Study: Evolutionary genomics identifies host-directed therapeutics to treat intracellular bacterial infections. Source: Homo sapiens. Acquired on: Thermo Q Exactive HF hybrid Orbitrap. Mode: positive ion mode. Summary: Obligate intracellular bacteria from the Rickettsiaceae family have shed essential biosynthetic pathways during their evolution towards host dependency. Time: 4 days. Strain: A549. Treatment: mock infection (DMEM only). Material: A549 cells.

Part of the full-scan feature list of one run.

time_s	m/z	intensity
367	802.6564	1.9e6
367	859.7258	1.6e6
367	301.7914	1.0e7
367	914.6635	2.2e6
367	1548.2435	1.7e6
367	1555.2139	1.6e6
367	873.7424	1.2e6
367	348.2013	1.2e6
367	538.5392	1.0e6
368	810.6367	1.0e7
368	772.6878	7.6e6
368	392.2278	1.7e6
368	771.3856	1.5e6
368	781.5902	1.5e6
368	866.6541	3.2e6
368	301.7855	2.5e6
368	1505.2030	1.6e6
368	777.5845	1.2e6
368	605.5503	8.9e5
369	1448.1445	9.9e6
369	1407.0900	3.7e6
369	803.6630	2.8e6
369	746.9774	1.3e6
369	1460.1321	9.0e5
369	436.2543	8.2e5
369	1584.2302	7.8e6
369	1507.2172	2.2e6
369	724.5258	1.8e6
369	756.5832	1.7e6
369	364.2611	1.5e6
369	658.5408	9.3e6
369	561.5242	8.6e6
369	1559.2181	6.7e6
369	1501.1717	4.5e6
369	339.2892	2.6e6
369	1435.0929	2.2e6
369	862.6315	1.7e6
369	1493.1070	1.4e6
370	888.6480	1.9e6
370	1480.2025	1.4e6
370	870.6709	1.3e6
370	266.2841	9.3e5
370	1564.1660	6.9e6
370	1591.1871	1.9e6
371	611.5396	3.9e6
371	1497.1084	3.1e6
371	1512.1748	1.7e6
371	1548.1552	1.6e6
371	853.6794	1.4e6
371	716.5570	1.2e6
371	846.6366	9.2e6
371	740.5590	8.8e6
371	1446.0904	2.7e6
371	462.2978	2.6e6
371	809.6248	2.5e6
371	1434.0926	2.3e6
371	1487.1695	1.9e6
371	484.2823	1.6e6
371	735.5733	1.2e6
372	1481.1129	8.7e6
372	1430.0938	6.5e6
372	1473.1102	4.0e6
372	1484.1094	2.9e6
372	678.5435	2.8e6
372	1511.1941	1.7e6
372	1590.1865	1.6e6
372	889.6522	1.0e6
372	1464.1356	9.1e6
372	1574.2097	5.3e6
372	1508.2109	4.7e6
372	1522.1166	4.7e6
372	733.5936	4.0e6
372	480.3083	1.6e6
372	361.2735	1.4e6
372	774.5424	1.4e6
372	609.5290	9.7e5
372	1531.1283	1.9e6
372	1513.1856	1.4e6
373	1534.2167	1.1e7
373	1480.1098	8.6e6
373	684.5565	6.7e6
373	782.5688	5.6e6
373	784.5825	3.9e6
373	1496.1032	3.5e6
373	1432.1021	2.5e6
373	1522.2126	2.2e6
373	587.5401	2.1e6
373	762.2238	2.1e6
373	834.6370	1.3e6
373	762.9937	1.2e6
374	758.5695	9.0e6
374	1508.1947	2.4e6
374	863.7203	1.0e6
374	1532.1597	4.1e6
374	890.6617	7.1e6
374	1563.2339	2.6e6
374	1521.1920	2.2e6
374	776.5810	1.4e6
375	802.6542	9.8e5
375	1529.1780	1.4e6
375	914.6654	1.3e6
376	1585.2313	6.4e6
376	550.6279	4.3e6
376	1520.1858	3.4e6
376	1573.2465	3.0e6
376	827.6667	2.6e6
376	804.5896	2.2e6
376	1492.1655	8.3e6
376	1546.2114	5.0e6
377	810.5991	7.5e6
377	889.7388	3.8e6
377	875.7218	3.3e6
377	936.6508	1.9e6
377	789.2071	3.9e6
377	794.8400	2.6e6
377	394.3004	1.6e6
377	394.0626	1.5e6
377	301.7886	8.1e6
377	301.7973	6.6e6
377	787.3393	5.8e6
377	849.6562	4.4e6
377	394.0495	1.8e6
377	812.7172	1.6e6
378	789.8775	7.7e6
378	789.2276	3.5e6
378	787.3820	2.4e6
378	1542.1786	1.1e7
378	394.3138	1.7e6
379	848.6541	8.0e6
379	788.5057	7.0e6
379	1519.1829	4.7e6
379	782.4672	2.9e6
379	1577.3533	1.9e6
379	788.2637	3.5e6
379	800.6116	2.9e6
379	1523.2207	1.7e6
380	811.6001	4.1e6
380	1528.1659	2.6e6
380	790.0446	2.0e6
381	731.5763	5.2e6
381	871.6903	2.0e6
381	1549.2314	4.1e6
381	846.6701	4.1e6
381	721.5923	1.8e6
381	1510.1172	1.6e6
381	785.5868	1.5e6
382	1587.2541	6.9e6
382	852.6491	3.5e6
382	827.6347	4.0e6
382	1574.2491	3.2e6
382	1530.1811	2.5e6
382	1554.1849	2.0e6
382	1532.1896	1.2e6
382	634.5401	7.2e6
382	1498.1222	4.7e6
382	870.6231	4.5e6
382	1566.1519	2.5e6
382	857.6755	1.6e6
382	587.5388	1.4e6
382	636.5476	1.0e6
383	629.5511	6.8e6
383	766.5760	6.0e6
383	1568.1998	5.2e6
383	872.6876	4.0e6
383	1484.9198	3.8e6
383	792.5538	1.6e6
383	785.6241	3.4e6
383	1575.2473	2.7e6
383	1491.1211	1.6e6
383	794.6026	1.5e6
383	815.2063	8.6e5
384	549.4880	3.4e6
384	635.5447	2.7e6
384	901.7384	1.6e6
384	801.6483	7.2e6
384	301.7938	4.6e6
384	814.5418	4.3e6
384	808.6227	2.0e6
384	820.6188	1.8e6
384	915.7530	1.6e6
384	813.2930	1.2e6
384	538.5391	1.1e6
384	605.4549	1.0e6
384	1519.1888	9.0e5
384	776.5784	8.8e5
384	804.5909	9.8e6
384	890.6629	9.5e6
384	311.2578	4.3e6
384	589.4803	3.0e6
384	767.5792	2.9e6
384	873.6905	2.3e6
384	815.5650	2.1e6
384	1490.1169	1.7e6
384	1549.1399	1.5e6
385	856.6898	2.0e6
385	611.6458	1.6e6
385	1592.1986	1.4e6
385	836.6544	1.4e6
385	625.6600	9.4e5
385	836.6136	5.9e6
